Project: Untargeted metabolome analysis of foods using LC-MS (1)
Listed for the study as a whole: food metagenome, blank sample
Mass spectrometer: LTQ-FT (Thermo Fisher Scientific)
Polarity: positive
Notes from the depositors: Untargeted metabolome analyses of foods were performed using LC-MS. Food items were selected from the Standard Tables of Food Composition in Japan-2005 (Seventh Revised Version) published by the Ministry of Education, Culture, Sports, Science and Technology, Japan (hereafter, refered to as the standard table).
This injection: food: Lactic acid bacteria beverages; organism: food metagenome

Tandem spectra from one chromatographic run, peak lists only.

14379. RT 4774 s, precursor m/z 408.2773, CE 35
{"peaks": [[391.109, 3], [390.273, 100], [388.380, 7], [380.428, 7], [373.888, 6], [372.878, 41], [367.451, 23], [362.410, 18], [358.981, 10], [356.836, 8], [345.186, 10], [341.074, 60], [337.156, 11], [330.389, 5], [323.394, 74], [299.120, 13], [297.324, 6], [291.031, 5], [285.143, 17], [282.700, 4], [273.285, 3], [265.080, 10], [262.930, 5], [257.290, 8], [251.131, 5], [244.953, 6], [240.994, 4], [231.952, 7], [213.035, 4], [204.184, 3], [178.874, 9], [175.170, 5], [165.181, 5], [140.845, 4], [133.069, 5], [128.903, 3]]}

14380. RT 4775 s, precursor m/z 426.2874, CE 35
{"peaks": [[409.196, 59], [408.399, 100], [407.712, 33], [395.855, 12], [395.201, 44], [368.239, 21], [337.273, 65], [322.074, 13], [314.052, 12], [306.227, 60], [289.052, 11]]}

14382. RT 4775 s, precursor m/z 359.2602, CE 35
{"peaks": [[345.181, 3], [344.197, 20], [341.936, 2], [341.239, 100], [327.163, 3], [326.107, 9], [323.089, 4], [288.117, 2], [269.333, 4], [267.273, 2], [265.287, 5], [251.287, 19], [247.178, 4], [151.175, 3]]}

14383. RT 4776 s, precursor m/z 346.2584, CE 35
{"peaks": [[329.183, 20], [328.193, 100], [326.309, 4], [325.061, 6], [316.147, 2], [311.334, 11], [300.941, 5], [300.297, 5], [297.121, 27], [283.172, 8], [282.140, 4], [272.186, 5], [268.265, 3], [267.250, 6], [258.934, 3], [256.064, 2], [253.142, 7], [251.041, 9], [249.190, 5], [246.041, 6], [235.297, 17], [233.001, 3], [216.930, 7], [211.034, 5], [199.054, 3], [193.053, 3], [190.895, 21], [165.113, 2], [163.050, 6], [151.156, 3], [149.155, 5], [141.948, 4], [141.098, 5], [135.112, 11], [122.996, 5], [119.091, 3]]}

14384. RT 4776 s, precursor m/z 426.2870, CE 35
{"peaks": [[409.258, 13], [408.384, 100], [407.206, 17], [394.235, 19], [390.931, 15], [380.377, 9], [365.048, 33], [364.355, 5], [336.188, 6], [332.362, 4], [318.299, 5], [309.987, 13], [306.085, 28], [299.352, 4], [295.910, 7], [264.212, 12], [263.292, 2], [213.039, 12], [210.797, 5], [210.148, 13], [142.992, 3]]}

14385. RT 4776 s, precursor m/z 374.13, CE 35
{"peaks": [[360.260, 4], [359.175, 75], [358.121, 100], [345.218, 3], [344.126, 19], [343.114, 25], [325.233, 5], [313.294, 3], [312.150, 7]]}

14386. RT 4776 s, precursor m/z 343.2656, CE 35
{"peaks": [[327.179, 7], [326.225, 100], [313.140, 8], [295.194, 3]]}

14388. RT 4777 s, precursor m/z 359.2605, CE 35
{"peaks": [[345.212, 4], [344.140, 29], [341.217, 100], [327.095, 9], [326.177, 23], [323.277, 6], [268.731, 2], [251.317, 14], [247.258, 4], [165.085, 3]]}

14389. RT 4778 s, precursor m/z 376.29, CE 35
{"peaks": [[367.142, 16], [362.180, 16], [361.227, 78], [360.362, 23], [359.219, 51], [358.411, 54], [346.287, 6], [345.127, 15], [341.151, 100], [332.018, 6], [329.988, 5], [326.867, 18], [323.040, 11], [315.048, 13], [313.279, 2], [309.359, 10], [243.255, 3], [235.221, 12], [230.183, 9], [221.243, 5], [198.892, 4], [196.982, 5], [191.841, 4], [183.218, 2], [165.180, 10], [158.837, 8], [154.087, 2], [151.144, 11], [147.117, 8], [143.899, 3], [141.927, 3]]}

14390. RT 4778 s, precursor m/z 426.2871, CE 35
{"peaks": [[418.206, 34], [408.166, 100], [401.110, 30], [381.045, 37], [366.333, 37], [364.276, 22], [353.321, 29], [329.350, 13], [317.326, 14], [292.108, 33], [240.940, 38], [231.967, 12]]}

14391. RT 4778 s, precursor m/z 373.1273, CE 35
{"peaks": [[360.218, 8], [359.151, 100], [358.132, 94], [356.385, 4], [355.325, 2], [344.235, 28], [343.137, 24], [326.027, 4], [325.246, 4], [313.083, 4], [312.243, 6]]}

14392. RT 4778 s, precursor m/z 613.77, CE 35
{"peaks": [[596.351, 100], [594.985, 15], [584.606, 52], [577.814, 17], [546.470, 46], [541.408, 80], [533.539, 18], [515.869, 24], [509.694, 14], [499.973, 24], [471.232, 10], [451.350, 25], [425.401, 21], [418.195, 26], [399.156, 12], [270.131, 23], [220.845, 9]]}

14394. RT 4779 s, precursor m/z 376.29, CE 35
{"peaks": [[368.775, 4], [362.174, 7], [361.202, 39], [360.277, 3], [359.074, 100], [358.260, 11], [355.017, 3], [345.022, 11], [341.269, 75], [339.963, 5], [328.296, 9], [284.336, 2], [272.088, 4], [246.981, 6], [244.797, 3], [240.953, 3], [235.050, 5], [234.139, 9], [212.265, 6], [184.078, 4], [179.141, 5], [174.874, 2], [154.925, 4], [150.998, 11], [128.139, 3]]}

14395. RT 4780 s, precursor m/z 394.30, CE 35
{"peaks": [[384.881, 100], [380.157, 53], [376.058, 18], [345.232, 13], [296.308, 8], [293.167, 27], [281.887, 42], [243.128, 33], [152.144, 24], [144.140, 8]]}

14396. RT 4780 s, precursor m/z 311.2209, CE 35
{"peaks": [[293.137, 100], [275.227, 17], [269.335, 3], [253.034, 5], [251.269, 3], [249.217, 3], [239.041, 2], [227.136, 2], [221.074, 3], [211.267, 3], [197.152, 2], [195.141, 3]]}

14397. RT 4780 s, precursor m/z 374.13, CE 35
{"peaks": [[360.225, 8], [359.147, 100], [358.131, 82], [357.273, 8], [356.425, 4], [345.296, 4], [344.144, 20], [343.182, 27], [326.255, 4], [313.300, 6], [312.250, 5], [281.242, 3]]}

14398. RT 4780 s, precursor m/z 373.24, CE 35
{"peaks": [[359.241, 14], [358.123, 100], [355.238, 2], [344.199, 4], [343.124, 30], [325.201, 3], [312.224, 5], [283.262, 3]]}

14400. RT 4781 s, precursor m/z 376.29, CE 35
{"peaks": [[367.086, 3], [361.199, 13], [360.177, 5], [359.070, 53], [357.896, 26], [348.315, 4], [346.248, 19], [344.994, 3], [341.288, 100], [334.201, 3], [327.234, 17], [322.286, 7], [305.295, 4], [302.137, 10], [288.997, 5], [272.204, 3], [271.127, 6], [265.296, 7], [263.176, 3], [217.102, 7], [206.976, 2], [199.150, 6], [195.124, 8], [190.853, 4], [179.134, 5], [153.032, 3], [143.135, 9], [141.039, 5]]}

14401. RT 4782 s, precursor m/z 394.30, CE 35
{"peaks": [[380.322, 100], [375.811, 82], [365.015, 36], [359.940, 32], [312.965, 69], [284.922, 26], [275.131, 46], [242.992, 42]]}

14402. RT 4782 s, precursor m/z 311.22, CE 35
{"peaks": [[293.118, 100], [282.891, 5], [276.805, 2], [275.192, 10], [264.944, 3], [252.986, 12], [247.138, 6], [241.196, 2], [239.165, 3], [225.205, 4], [213.216, 3], [198.950, 2], [181.149, 2], [97.028, 3]]}

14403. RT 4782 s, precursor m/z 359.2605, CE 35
{"peaks": [[351.718, 4], [345.190, 37], [343.153, 39], [342.263, 100], [340.092, 3], [336.717, 6], [330.123, 3], [328.887, 28], [327.067, 14], [324.321, 18], [311.009, 21], [307.214, 7], [299.343, 5], [293.278, 14], [289.014, 6], [275.248, 36], [266.146, 4], [262.165, 3], [257.203, 5], [253.068, 4], [252.270, 20], [251.095, 26], [247.183, 11], [237.012, 4], [214.957, 4], [202.091, 3], [200.911, 5], [198.927, 8], [197.084, 12], [195.068, 4], [193.230, 12], [182.939, 5], [177.118, 4], [161.169, 4], [152.867, 4], [149.014, 5]]}

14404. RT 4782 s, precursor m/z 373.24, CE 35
{"peaks": [[359.232, 17], [358.144, 100], [344.235, 5], [343.145, 28], [325.210, 4], [312.232, 5]]}

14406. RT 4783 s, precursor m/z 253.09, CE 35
{"peaks": [[243.182, 2], [239.014, 4], [238.119, 20], [235.139, 100], [231.286, 7], [225.274, 40], [219.005, 5], [217.081, 25], [211.217, 16], [209.064, 8], [207.063, 18], [199.089, 8], [197.171, 10], [195.188, 8], [191.126, 5], [171.052, 2], [168.982, 7], [165.029, 3], [152.019, 4], [150.986, 45], [149.119, 3], [141.111, 3], [128.960, 5], [123.107, 2], [119.012, 3], [109.001, 4], [94.889, 5]]}

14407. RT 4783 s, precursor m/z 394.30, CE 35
{"peaks": [[380.089, 100], [377.313, 54], [376.083, 71], [375.278, 8], [358.893, 22], [353.287, 15], [344.885, 8], [341.336, 23], [332.408, 8], [327.210, 15], [305.361, 6], [295.133, 7], [290.193, 8], [243.265, 11], [227.201, 15], [212.991, 11], [183.035, 12], [180.943, 9], [176.963, 11]]}

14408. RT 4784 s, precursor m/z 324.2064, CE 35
{"peaks": [[268.161, 100], [212.147, 4]]}

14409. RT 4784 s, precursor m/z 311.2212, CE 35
{"peaks": [[293.131, 100], [276.183, 2], [275.193, 15], [269.296, 4], [253.173, 4], [251.312, 3], [225.114, 3], [169.083, 4]]}

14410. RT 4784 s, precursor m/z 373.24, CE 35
{"peaks": [[359.140, 15], [358.123, 100], [344.172, 6], [343.193, 28], [325.202, 3], [312.273, 7]]}

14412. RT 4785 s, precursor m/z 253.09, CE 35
{"peaks": [[244.166, 3], [238.095, 8], [235.043, 65], [234.104, 11], [226.104, 7], [224.886, 14], [217.189, 34], [215.133, 5], [211.158, 26], [194.954, 2], [192.841, 4], [191.131, 12], [185.177, 3], [179.038, 3], [165.009, 5], [155.080, 7], [152.918, 8], [151.052, 100], [141.051, 4], [137.156, 5], [123.080, 4], [111.089, 10]]}

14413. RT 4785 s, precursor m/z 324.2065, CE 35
{"peaks": [[268.229, 100], [212.240, 2]]}

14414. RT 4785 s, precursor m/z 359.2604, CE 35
{"peaks": [[346.254, 5], [345.186, 6], [342.973, 49], [342.168, 100], [341.171, 15], [329.106, 24], [327.090, 8], [325.115, 23], [324.092, 4], [322.734, 6], [315.370, 3], [314.316, 5], [311.175, 14], [293.248, 14], [275.228, 34], [267.293, 4], [265.048, 4], [257.260, 9], [251.227, 8], [247.051, 4], [239.060, 11], [227.191, 5], [211.074, 5], [207.115, 4], [199.121, 8], [197.046, 8], [193.015, 26], [191.090, 10], [187.827, 4], [179.207, 8], [166.862, 4], [164.993, 22], [157.048, 4], [150.987, 7], [146.883, 5], [108.999, 4]]}

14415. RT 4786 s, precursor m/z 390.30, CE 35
{"peaks": [[372.312, 3], [359.388, 4], [358.747, 5], [355.218, 3], [341.328, 100]]}

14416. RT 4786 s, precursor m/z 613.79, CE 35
{"peaks": [[605.217, 21], [603.787, 9], [596.305, 97], [577.993, 18], [576.930, 100], [547.574, 12], [541.722, 8], [508.328, 18], [506.433, 13], [492.053, 25], [483.872, 26], [479.399, 23], [473.199, 16], [462.956, 11], [455.158, 45], [403.976, 30], [385.227, 33], [337.031, 21], [331.120, 16], [325.311, 16]]}

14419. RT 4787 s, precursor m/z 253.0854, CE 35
{"peaks": [[238.186, 21], [237.264, 5], [235.025, 100], [225.141, 11], [217.061, 24], [211.166, 16], [209.145, 2], [207.017, 16], [206.190, 5], [199.073, 10], [197.166, 19], [194.920, 5], [193.120, 5], [191.165, 3], [188.961, 7], [183.039, 12], [179.220, 3], [175.022, 6], [171.176, 4], [167.063, 2], [166.029, 3], [163.154, 3], [154.844, 6], [151.020, 58], [143.023, 3], [141.044, 4], [129.011, 5]]}

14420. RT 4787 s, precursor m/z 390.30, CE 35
{"peaks": [[359.137, 14], [355.163, 4], [344.656, 3], [341.349, 100], [323.131, 3]]}

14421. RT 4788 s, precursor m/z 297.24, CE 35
{"peaks": [[279.202, 100], [261.044, 13], [243.125, 10], [238.981, 12], [215.126, 2], [203.134, 2], [196.936, 3]]}

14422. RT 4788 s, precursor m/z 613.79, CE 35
{"peaks": [[596.309, 100], [595.424, 55], [582.546, 11], [577.007, 9], [570.311, 3], [567.227, 8], [565.101, 16], [556.476, 7], [554.767, 18], [553.645, 19], [539.242, 6], [525.378, 7], [514.728, 7], [511.588, 7], [498.688, 12], [461.358, 13], [452.110, 4], [425.012, 4], [415.073, 17], [409.198, 8], [397.398, 20], [373.456, 30], [355.307, 15], [344.022, 9], [309.041, 6], [278.949, 4], [262.302, 9], [212.913, 4]]}

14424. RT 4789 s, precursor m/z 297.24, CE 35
{"peaks": [[279.238, 100], [261.324, 10], [243.041, 9], [239.134, 10], [207.182, 3], [197.063, 4], [183.036, 5], [180.917, 2]]}

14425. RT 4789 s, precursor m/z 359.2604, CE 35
{"peaks": [[345.185, 15], [343.151, 30], [342.316, 100], [341.705, 12], [341.067, 9], [329.026, 21], [327.305, 12], [326.666, 6], [325.385, 5], [324.737, 36], [318.763, 6], [311.211, 18], [307.216, 5], [297.193, 4], [293.248, 16], [275.274, 18], [269.089, 15], [267.330, 5], [253.044, 6], [252.069, 11], [251.209, 13], [235.169, 12], [225.139, 4], [224.108, 4], [215.216, 6], [213.129, 4], [211.218, 5], [205.077, 5], [179.038, 3], [161.120, 11], [159.134, 4], [152.921, 3], [146.944, 6], [133.043, 5], [119.074, 5], [112.140, 4]]}

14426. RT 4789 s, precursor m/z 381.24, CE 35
{"peaks": [[364.431, 4], [363.320, 100], [354.970, 3], [345.786, 4], [341.953, 3], [320.987, 6], [290.834, 6], [270.881, 5], [259.262, 3], [251.279, 5], [241.202, 2], [227.072, 3]]}

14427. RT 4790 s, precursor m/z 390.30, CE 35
{"peaks": [[372.116, 4], [359.053, 12], [355.178, 3], [341.245, 100], [323.319, 5]]}
